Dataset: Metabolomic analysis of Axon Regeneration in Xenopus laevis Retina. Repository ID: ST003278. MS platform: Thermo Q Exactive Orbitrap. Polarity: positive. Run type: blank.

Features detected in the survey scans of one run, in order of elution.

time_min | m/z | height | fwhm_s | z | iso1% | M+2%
12.68 | 125.1074 | 1.3e5 | 4 | 1 | 8 | -
12.68 | 282.3151 | 1.3e5 | 5 | 1 | 17 | 7
12.68 | 256.2994 | 1.3e5 | 5 | 1 | 22 | -
12.68 | 305.1566 | 1.2e5 | 5 | 1 | 12 | -
12.68 | 261.1305 | 1.2e5 | 5 | 1 | 12 | -
12.68 | 342.1013 | 1.2e5 | 6 | 1 | 25 | -
12.68 | 251.1849 | 1.1e5 | 5 | 1 | 12 | -
12.68 | 371.0917 | 1.0e5 | 5 | 1 | 23 | 9
12.68 | 325.1540 | 1.0e5 | 6 | - | - | -
12.68 | 300.3256 | 1.0e5 | 5 | 1 | 18 | -
12.68 | 268.2114 | 9.7e4 | 5 | - | - | -
12.68 | 196.2058 | 9.1e4 | 5 | 1 | 14 | -
12.68 | 387.0865 | 8.9e4 | 5 | 1 | 26 | 12
12.68 | 130.1590 | 8.4e4 | 5 | - | - | -
12.68 | 271.1511 | 7.8e4 | 5 | 1 | 12 | 11
12.68 | 349.1827 | 7.7e4 | 5 | 1 | 12 | -
12.68 | 301.0747 | 7.5e4 | 5 | 1 | 19 | -
12.68 | 255.1563 | 7.4e4 | 5 | 1 | 14 | -
12.68 | 182.1902 | 7.2e4 | 5 | 1 | 16 | -
12.68 | 341.2657 | 7.1e4 | 5 | 1 | 24 | -
12.68 | 336.2738 | 5.9e4 | 6 | - | - | -
12.68 | 495.0898 | 5.9e4 | 6 | 1 | 38 | 14
12.68 | 344.2274 | 5.2e4 | 6 | 1 | 17 | -
12.68 | 259.1512 | 5.1e4 | 5 | - | - | -
12.68 | 222.1697 | 5.0e4 | 5 | 1 | 11 | -
12.68 | 371.2398 | 4.7e4 | 5 | 1 | 16 | -
12.68 | 479.0950 | 4.4e4 | 5 | 1 | 29 | 11
12.68 | 111.0919 | 4.4e4 | 5 | - | - | -
12.68 | 511.0848 | 4.4e4 | 5 | 1 | 34 | 14
12.68 | 360.3618 | 4.2e4 | 5 | 1 | 24 | -
12.68 | 355.2813 | 4.2e4 | 5 | 1 | 19 | -
12.68 | 256.1751 | 4.2e4 | 14 | - | - | -
12.68 | 393.2088 | 4.0e4 | 5 | 1 | 19 | -
12.68 | 208.0391 | 4.0e4 | 4 | - | - | -
12.68 | 289.1407 | 3.9e4 | 5 | - | - | -
12.68 | 315.1774 | 3.8e4 | 5 | - | - | -
12.68 | 245.1356 | 3.7e4 | 5 | - | - | -
12.68 | 391.1928 | 3.6e4 | 14 | - | - | -
12.68 | 278.0668 | 3.5e4 | 4 | 2 | 29 | -
12.68 | 139.1229 | 3.5e4 | 5 | - | - | -
12.68 | 405.0527 | 3.5e4 | 5 | 1 | 27 | 38
12.68 | 155.1541 | 3.4e4 | 5 | - | - | -
12.68 | 350.1662 | 3.4e4 | 5 | - | - | -
12.68 | 388.2534 | 3.4e4 | 6 | 1 | 17 | -
12.68 | 141.1021 | 3.2e4 | 4 | - | - | -
12.68 | 240.1802 | 3.2e4 | 6 | - | - | -
12.68 | 380.2132 | 3.0e4 | 6 | 1 | 22 | -
12.68 | 507.3286 | 2.9e4 | 5 | - | - | -
12.68 | 174.1851 | 2.9e4 | 4 | - | - | -
12.68 | 493.3128 | 2.9e4 | 5 | - | - | -
12.68 | 590.4254 | 2.9e4 | 6 | - | - | -
12.68 | 155.1177 | 2.8e4 | 5 | - | - | -
12.68 | 460.2757 | 2.7e4 | 15 | - | - | -
12.68 | 322.2947 | 2.7e4 | 5 | 1 | 20 | -
12.68 | 346.3099 | 2.6e4 | 6 | 1 | 28 | -
12.68 | 576.4097 | 2.6e4 | 6 | - | - | -
12.68 | 546.3991 | 2.6e4 | 6 | 1 | 33 | -
12.68 | 365.1567 | 2.5e4 | 5 | 1 | 26 | -
12.68 | 257.1355 | 2.5e4 | 5 | - | - | -
12.68 | 141.1385 | 2.4e4 | 4 | - | - | -
12.68 | 296.2943 | 2.4e4 | 5 | 1 | 26 | -
12.68 | 551.3547 | 2.4e4 | 5 | 1 | 36 | -
12.68 | 227.1250 | 2.4e4 | 5 | - | - | -
12.68 | 291.2160 | 2.4e4 | 5 | 1 | 19 | -
12.68 | 449.2866 | 2.4e4 | 5 | 1 | 24 | -
12.68 | 437.2351 | 2.3e4 | 6 | - | - | -
12.68 | 463.3022 | 2.3e4 | 5 | 1 | 30 | -
12.68 | 339.1292 | 2.3e4 | 5 | 1 | 25 | -
12.68 | 192.0615 | 2.2e4 | 4 | - | - | -
12.68 | 322.1350 | 2.2e4 | 11 | - | - | -
12.68 | 212.1490 | 2.1e4 | 6 | - | - | -
12.68 | 634.4516 | 2.1e4 | 14 | 1 | 44 | -
12.68 | 318.2917 | 2.1e4 | 5 | - | - | -
12.68 | 329.1929 | 2.0e4 | 6 | - | - | -
12.68 | 595.3809 | 2.0e4 | 14 | - | - | -
12.68 | 294.9385 | 2.0e4 | 5 | - | - | -
12.68 | 321.1305 | 2.0e4 | 5 | - | - | -
12.68 | 270.2424 | 2.0e4 | 5 | - | - | -
12.68 | 389.2502 | 1.9e4 | 5 | - | - | -
12.68 | 581.3652 | 1.9e4 | 14 | 1 | 45 | -
12.68 | 226.0118 | 1.9e4 | 4 | - | - | -
12.68 | 502.3729 | 1.9e4 | 5 | 1 | 34 | -
12.68 | 457.2765 | 1.9e4 | 5 | - | - | -
12.68 | 301.1616 | 1.9e4 | 4 | - | - | -
12.68 | 231.1200 | 1.9e4 | 5 | - | - | -
12.68 | 146.1174 | 1.9e4 | 5 | - | - | -
12.68 | 405.2084 | 1.9e4 | 5 | - | - | -
12.68 | 318.2786 | 1.9e4 | 5 | - | - | -
12.77 | 83.0609 | 1.4e5 | 3 | - | - | -
12.77 | 102.0917 | 9.3e4 | 3 | - | - | -
12.77 | 79.9903 | 7.8e4 | 3 | - | - | -
12.77 | 75.1004 | 7.7e4 | 3 | - | - | -
12.77 | 95.0608 | 4.5e4 | 3 | - | - | -
12.77 | 111.0919 | 4.2e4 | 7 | - | - | -
12.77 | 106.0460 | 3.5e4 | 3 | - | - | -
12.77 | 105.1106 | 2.7e4 | 3 | - | - | -
12.77 | 81.0453 | 2.7e4 | 3 | - | - | -
12.77 | 100.1124 | 2.2e4 | 3 | - | - | -
12.77 | 97.0764 | 2.0e4 | 3 | - | - | -
12.80 | 104.1072 | 1.3e5 | 3 | - | - | -
